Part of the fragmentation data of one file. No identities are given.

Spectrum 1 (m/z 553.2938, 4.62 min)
strong (>30%): 215.0341

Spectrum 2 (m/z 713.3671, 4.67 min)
strong (>30%): 55.9111 148.8785 220.2579 229.2073 439.3011

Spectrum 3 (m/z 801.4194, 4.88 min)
strong (>30%): 58.1936 59.0126 61.4522

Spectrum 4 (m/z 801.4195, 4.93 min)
strong (>30%): 95.8608 105.1063 126.0447 137.1606 138.0704 220.2483 334.2425 574.7771

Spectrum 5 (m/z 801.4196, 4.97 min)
strong (>30%): 65.8892 72.3184 86.3560 98.1856 215.5249 220.2500 265.4007 713.2780

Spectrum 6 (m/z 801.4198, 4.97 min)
strong (>30%): 304.2929 467.8002 603.3882
medium (5-30%): 76.9131 266.7063 423.9738

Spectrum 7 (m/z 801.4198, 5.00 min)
strong (>30%): 157.9311 304.2889 603.3940
medium (5-30%): 111.9187 135.9216 493.3535 692.2997

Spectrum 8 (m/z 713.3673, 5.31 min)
strong (>30%): 140.1742 175.1245 220.2384 220.2589 472.2546

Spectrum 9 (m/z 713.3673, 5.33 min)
strong (>30%): 57.0657 61.0089 247.8342 304.2820 355.7054 656.0082

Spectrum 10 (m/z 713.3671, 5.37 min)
strong (>30%): 50.0690 57.9271 70.9855 195.2068 304.2913

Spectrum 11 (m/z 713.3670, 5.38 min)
strong (>30%): 83.0523 92.8918 140.9547 183.8615 220.2477 339.9629 375.0082

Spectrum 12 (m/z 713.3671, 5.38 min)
strong (>30%): 73.0095 202.9460 225.2688 260.9773 304.2881 489.3264

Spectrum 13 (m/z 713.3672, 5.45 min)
strong (>30%): 93.8587 194.2204 206.2104 220.2460 409.4243 674.5225

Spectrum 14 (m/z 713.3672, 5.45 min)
strong (>30%): 160.1529 195.8148 304.2689 304.3050 311.7009

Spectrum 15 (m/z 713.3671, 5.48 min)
strong (>30%): 103.9578 168.8958 220.2445 251.1210 631.7165 678.5341

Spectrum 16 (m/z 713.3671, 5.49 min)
strong (>30%): 135.9804 144.1171 220.2564 225.1042 337.0058

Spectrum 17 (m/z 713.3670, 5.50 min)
strong (>30%): 52.8940 304.2730 393.9475 568.7752

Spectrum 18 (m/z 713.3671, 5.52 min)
strong (>30%): 75.8933 108.0225 220.2539

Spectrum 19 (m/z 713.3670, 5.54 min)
strong (>30%): 54.7286 66.5488 70.0036 71.3773 104.2025 212.9967 304.2896 420.5318

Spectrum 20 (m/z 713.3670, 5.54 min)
strong (>30%): 58.9802 187.0695 220.2429 639.7921

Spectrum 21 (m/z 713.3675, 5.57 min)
strong (>30%): 67.9019 82.0597 220.2570 320.1637 416.6624 443.2572 608.3947 660.4706

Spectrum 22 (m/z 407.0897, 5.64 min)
strong (>30%): 96.9748 221.0813
medium (5-30%): 94.9792 108.0206 123.0437 137.0231 151.0390 192.0800 205.0854 220.2502 323.0178

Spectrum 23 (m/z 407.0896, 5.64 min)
strong (>30%): 76.9688 94.9791 96.9749 108.0203 122.0359 123.0437 192.0780
medium (5-30%): 109.0274 151.0392 220.2425 323.0197 348.8194 378.4359

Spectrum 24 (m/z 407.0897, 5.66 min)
strong (>30%): 96.9750 221.0809 323.0186
medium (5-30%): 76.9687 94.9791 123.0436 137.0231 151.0385 157.9002 169.0246 171.0246 192.0772 220.2347 220.2568 321.0210

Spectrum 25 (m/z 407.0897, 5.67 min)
strong (>30%): 94.9793 96.9749 216.1451 221.0815 323.0187
medium (5-30%): 58.0816 122.9730 180.8997 233.0825 276.7360 285.9651 304.2765 307.9920 321.0237 371.1117

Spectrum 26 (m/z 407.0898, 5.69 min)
strong (>30%): 76.9684 94.9791 96.9746
medium (5-30%): 78.9640 181.0071 323.0226

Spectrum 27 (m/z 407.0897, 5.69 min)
strong (>30%): 96.9746 216.1452 221.0813 323.0184
medium (5-30%): 57.9040 94.9785 102.9553 233.0832 304.2875

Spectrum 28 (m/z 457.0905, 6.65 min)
strong (>30%): 153.0180
medium (5-30%): 111.8881 123.0291 132.9662 172.0904 215.7505

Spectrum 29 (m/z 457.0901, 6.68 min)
strong (>30%): 109.0281
medium (5-30%): 153.0176 153.1534 175.0540 220.2548 223.7826 328.0164

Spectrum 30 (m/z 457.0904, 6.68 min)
strong (>30%): 153.0183
medium (5-30%): 109.0277 131.0748 165.0979 220.2600 297.8441 403.1294

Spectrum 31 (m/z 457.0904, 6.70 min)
strong (>30%): 109.0278 153.0181 220.2470
medium (5-30%): 61.9867 76.0171 166.1088 192.0271 202.9286 228.7850

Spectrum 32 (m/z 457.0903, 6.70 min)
strong (>30%): 153.0181
medium (5-30%): 110.9120 196.9846 298.8951 304.2759 324.1248

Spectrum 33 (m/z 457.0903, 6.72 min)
strong (>30%): 153.0178 215.7486
medium (5-30%): 72.0464 365.9417

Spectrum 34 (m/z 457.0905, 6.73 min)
strong (>30%): 109.0286 153.0180 220.2632 345.2576
medium (5-30%): 94.1080

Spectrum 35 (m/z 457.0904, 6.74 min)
strong (>30%): 153.0181
medium (5-30%): 209.0441 215.7516 263.9400
weak (<5%): 110.1110 249.3109

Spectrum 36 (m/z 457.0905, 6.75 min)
strong (>30%): 153.0178
medium (5-30%): 53.6875 66.1229 94.4943 109.0277 109.5353 205.5509 220.2616

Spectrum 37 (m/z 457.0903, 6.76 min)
strong (>30%): 153.0180
medium (5-30%): 59.9670 209.0451 315.9961

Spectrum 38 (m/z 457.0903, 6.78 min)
strong (>30%): 109.0284
medium (5-30%): 153.0175 220.2450 417.7169

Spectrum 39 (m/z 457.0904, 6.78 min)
strong (>30%): 153.0180
medium (5-30%): 109.0279 189.7911 209.8475 220.2550 304.7339
weak (<5%): 51.9839

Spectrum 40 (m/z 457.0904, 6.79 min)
strong (>30%): 153.0180
medium (5-30%): 89.0578 133.9947 215.7594

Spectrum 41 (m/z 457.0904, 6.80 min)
strong (>30%): 109.0279 153.0185 220.2485
medium (5-30%): 119.0067 125.8463 329.0409

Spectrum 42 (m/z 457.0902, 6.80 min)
strong (>30%): 153.0181
medium (5-30%): 215.7560 218.8855 225.2455 291.0532 304.2950 424.8075

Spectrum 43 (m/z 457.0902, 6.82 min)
strong (>30%): 67.0769 85.0968 109.0281 153.0176 166.1437 220.2635 344.0839

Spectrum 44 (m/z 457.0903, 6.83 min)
strong (>30%): 153.0181
medium (5-30%): 55.9885 109.0283 213.2694 220.2644 351.2552

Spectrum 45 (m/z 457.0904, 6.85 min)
strong (>30%): 109.0277 153.0184
medium (5-30%): 220.2571 317.1469

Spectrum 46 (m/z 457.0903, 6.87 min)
strong (>30%): 153.0181
medium (5-30%): 209.0461 215.7560 445.7649

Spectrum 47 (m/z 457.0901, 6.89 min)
strong (>30%): 109.0278
medium (5-30%): 54.9000 153.0176 172.9588 185.2354 210.1348 256.8270 313.0466 407.6960

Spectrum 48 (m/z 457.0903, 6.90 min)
strong (>30%): 153.0182
medium (5-30%): 109.0280 137.0637 180.2312 220.2684 279.6945

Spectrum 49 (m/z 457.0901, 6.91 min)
strong (>30%): 105.1251 109.0281 220.2564 418.9646

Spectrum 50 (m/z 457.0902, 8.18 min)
strong (>30%): 153.0181

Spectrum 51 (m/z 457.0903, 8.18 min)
strong (>30%): 109.0281 153.0180
medium (5-30%): 84.9854 124.0156 131.0978 220.2607

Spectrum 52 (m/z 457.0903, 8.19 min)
strong (>30%): 153.0181
medium (5-30%): 215.7556

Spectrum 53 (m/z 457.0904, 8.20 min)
strong (>30%): 153.0181
medium (5-30%): 109.0281 220.2571
weak (<5%): 184.9027

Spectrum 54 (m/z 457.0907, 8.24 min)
strong (>30%): 153.0184 215.7509
medium (5-30%): 181.1472 184.9016 439.4244

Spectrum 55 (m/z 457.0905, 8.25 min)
strong (>30%): 99.9243 109.0278 220.2511
medium (5-30%): 96.8858 122.8743 153.0173 167.7922 199.8514 226.1934
